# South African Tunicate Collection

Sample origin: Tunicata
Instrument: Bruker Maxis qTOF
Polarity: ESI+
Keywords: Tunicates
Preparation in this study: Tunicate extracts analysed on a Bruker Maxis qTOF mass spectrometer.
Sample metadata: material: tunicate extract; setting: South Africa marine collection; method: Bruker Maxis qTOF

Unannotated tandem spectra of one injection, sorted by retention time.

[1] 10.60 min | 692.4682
184.0741 / 5 | 211.0603 / 7 | 228.0888 / 6 | 284.1511 / 8 | 498.3407 / 6 | 520.3240 / 14 | 580.3456 / 6 | 632.4482 / 24 | 633.4519 / 8 | 692.4723 / 100.

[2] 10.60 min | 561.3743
209.1150 / 7 | 237.1146 / 14 | 238.1142 / 8 | 281.1382 / 8 | 323.2930 / 6 | 333.3296 / 7 | 558.5164 / 9 | 559.5001 / 16 | 559.5539 / 8 | 561.3768 / 100.

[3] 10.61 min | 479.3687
137.1312 / 9 | 201.1220 / 8 | 222.1111 / 24 | 236.0594 / 8 | 237.1140 / 13 | 324.8279 / 7 | 339.2847 / 10 | 463.3821 / 7 | 477.3263 / 10 | 479.3712 / 100.

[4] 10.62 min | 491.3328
137.0929 / 7 | 182.1612 / 6 | 379.2109 / 8 | 470.2406 / 5 | 488.3736 / 8 | 489.2714 / 6 | 489.3403 / 7 | 489.4112 / 5 | 489.5126 / 19 | 491.3347 / 100.

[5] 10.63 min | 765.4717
184.0741 / 100 | 219.1039 / 7 | 265.1087 / 22 | 281.1014 / 8 | 283.1196 / 26 | 426.3438 / 7 | 761.4943 / 11 | 762.4982 / 8 | 763.4594 / 40 | 765.4769 / 49.

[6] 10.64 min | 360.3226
149.0203 / 3 | 152.0540 / 5 | 165.0958 / 4 | 267.2648 / 6 | 282.2295 / 4 | 341.3075 / 4 | 342.3235 / 4 | 358.3092 / 4 | 358.7949 / 3 | 360.3246 / 100.

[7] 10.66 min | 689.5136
152.0562 / 16 | 184.0757 / 32 | 249.0781 / 13 | 328.7324 / 11 | 498.3387 / 12 | 549.4864 / 23 | 660.4782 / 23 | 686.4550 / 14 | 687.4882 / 41 | 689.5157 / 100.

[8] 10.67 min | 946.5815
368.1910 / 12 | 380.1850 / 12 | 386.1936 / 11 | 398.1908 / 9 | 404.2064 / 21 | 444.2014 / 10 | 884.5435 / 16 | 886.5596 / 17 | 944.5716 / 74 | 946.5868 / 100.

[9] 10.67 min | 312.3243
156.0951 / 6 | 171.1217 / 5 | 209.1174 / 13 | 237.1070 / 6 | 253.2443 / 5 | 265.2656 / 5 | 291.2511 / 5 | 293.2656 / 4 | 310.2719 / 5 | 312.3273 / 100.

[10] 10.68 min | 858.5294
184.0752 / 35 | 314.1773 / 9 | 332.1846 / 14 | 360.1786 / 17 | 378.1912 / 11 | 419.1902 / 10 | 798.5087 / 11 | 799.5232 / 16 | 800.5202 / 17 | 858.5321 / 100.

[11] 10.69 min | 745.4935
184.0739 / 72 | 295.1625 / 8 | 379.2236 / 19 | 491.3442 / 17 | 492.3499 / 10 | 663.4913 / 13 | 685.4752 / 19 | 726.5860 / 9 | 743.5561 / 10 | 745.4965 / 100.

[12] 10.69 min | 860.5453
184.0731 / 24 | 286.1799 / 10 | 332.1872 / 8 | 333.1894 / 8 | 360.1778 / 10 | 378.1925 / 14 | 798.5092 / 11 | 800.5242 / 20 | 858.5348 / 61 | 860.5486 / 100.

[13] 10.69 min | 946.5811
184.0743 / 8 | 358.2022 / 7 | 368.1806 / 7 | 386.1982 / 9 | 884.5493 / 9 | 885.5552 / 11 | 886.5648 / 8 | 887.5718 / 7 | 944.5691 / 34 | 946.5870 / 100.

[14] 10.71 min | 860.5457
184.0724 / 8 | 332.1877 / 8 | 360.1826 / 11 | 378.1939 / 11 | 418.1853 / 8 | 688.4047 / 8 | 800.5275 / 19 | 801.5268 / 8 | 858.5312 / 37 | 860.5484 / 100.

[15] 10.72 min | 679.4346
193.0860 / 25 | 221.0812 / 12 | 233.0816 / 9 | 237.0788 / 15 | 239.0918 / 31 | 251.0964 / 10 | 279.0845 / 21 | 677.4247 / 92 | 677.4917 / 46 | 679.4375 / 100.

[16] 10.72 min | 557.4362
117.0709 / 3 | 184.0698 / 3 | 317.2867 / 3 | 539.5200 / 3 | 554.3942 / 3 | 554.4900 / 6 | 554.5522 / 3 | 555.3608 / 6 | 555.5602 / 43 | 557.4396 / 100.

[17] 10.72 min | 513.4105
143.0859 / 1 | 166.0576 / 1 | 219.1389 / 1 | 231.1398 / 1 | 464.7876 / 1 | 473.0779 / 1 | 510.3897 / 1 | 511.3457 / 1 | 511.3965 / 1 | 513.4122 / 100.

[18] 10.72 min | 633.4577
276.2341 / 5 | 391.2600 / 6 | 447.2232 / 6 | 507.3262 / 5 | 521.3093 / 6 | 577.4569 / 5 | 630.5717 / 8 | 631.4133 / 7 | 631.5534 / 11 | 633.4651 / 100.

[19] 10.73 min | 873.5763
184.0741 / 26 | 349.1753 / 11 | 406.2354 / 12 | 507.3097 / 15 | 753.5429 / 12 | 813.5585 / 26 | 814.5637 / 23 | 815.5545 / 14 | 869.5922 / 13 | 873.5789 / 100.

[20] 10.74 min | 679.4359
193.0875 / 21 | 221.0825 / 14 | 222.0832 / 11 | 239.0914 / 59 | 279.0895 / 13 | 619.4221 / 10 | 676.4720 / 10 | 677.4220 / 65 | 677.4937 / 100 | 679.4382 / 88.

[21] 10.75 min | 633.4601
269.1468 / 7 | 292.2271 / 5 | 351.3373 / 6 | 521.3063 / 7 | 577.4563 / 7 | 589.5688 / 6 | 614.5841 / 7 | 630.5859 / 6 | 631.5599 / 23 | 633.4676 / 100.

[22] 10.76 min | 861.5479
415.1754 / 100 | 471.2382 / 66 | 472.2391 / 27 | 527.3013 / 85 | 528.3037 / 42 | 637.3019 / 29 | 693.3630 / 50 | 694.3665 / 26 | 749.4245 / 48 | 861.5507 / 28.

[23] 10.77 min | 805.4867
163.1115 / 36 | 184.0740 / 43 | 415.1756 / 100 | 471.2385 / 93 | 472.2384 / 40 | 527.2996 / 86 | 528.3049 / 31 | 581.2348 / 47 | 637.2994 / 47 | 693.3610 / 32.

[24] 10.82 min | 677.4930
293.1762 / 5 | 294.1346 / 6 | 295.1334 / 3 | 335.2235 / 5 | 421.2539 / 5 | 533.3768 / 3 | 674.4598 / 28 | 674.5295 / 3 | 675.4625 / 16 | 677.4959 / 100.

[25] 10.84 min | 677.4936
199.0952 / 3 | 293.1750 / 2 | 294.1328 / 5 | 294.1740 / 3 | 335.2174 / 2 | 421.2605 / 3 | 674.4613 / 24 | 675.4650 / 12 | 675.6134 / 2 | 677.4965 / 100.

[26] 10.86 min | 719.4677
152.0581 / 7 | 184.0739 / 8 | 549.3389 / 4 | 549.5157 / 6 | 565.5143 / 6 | 607.3444 / 13 | 700.5574 / 5 | 716.5634 / 5 | 717.5564 / 6 | 719.4683 / 100.

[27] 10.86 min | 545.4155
245.1195 / 4 | 293.1391 / 6 | 331.3151 / 4 | 411.8247 / 3 | 419.2729 / 7 | 513.5078 / 3 | 542.5471 / 36 | 543.4017 / 8 | 543.5564 / 36 | 545.4153 / 100.

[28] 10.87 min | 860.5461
184.0712 / 29 | 312.1612 / 13 | 314.1776 / 13 | 332.1870 / 15 | 360.1801 / 25 | 378.1877 / 21 | 693.3660 / 13 | 857.5764 / 14 | 858.5285 / 48 | 860.5469 / 100.

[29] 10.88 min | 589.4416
156.0755 / 5 | 186.0851 / 3 | 193.0502 / 3 | 211.0609 / 6 | 337.1637 / 2 | 419.2383 / 4 | 586.5676 / 4 | 587.5215 / 5 | 587.5705 / 3 | 589.4425 / 100.

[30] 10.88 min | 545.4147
185.1294 / 5 | 200.1018 / 5 | 279.2773 / 4 | 293.1398 / 4 | 419.2787 / 4 | 524.4731 / 4 | 527.5381 / 5 | 542.5480 / 30 | 543.5583 / 42 | 545.4172 / 100.
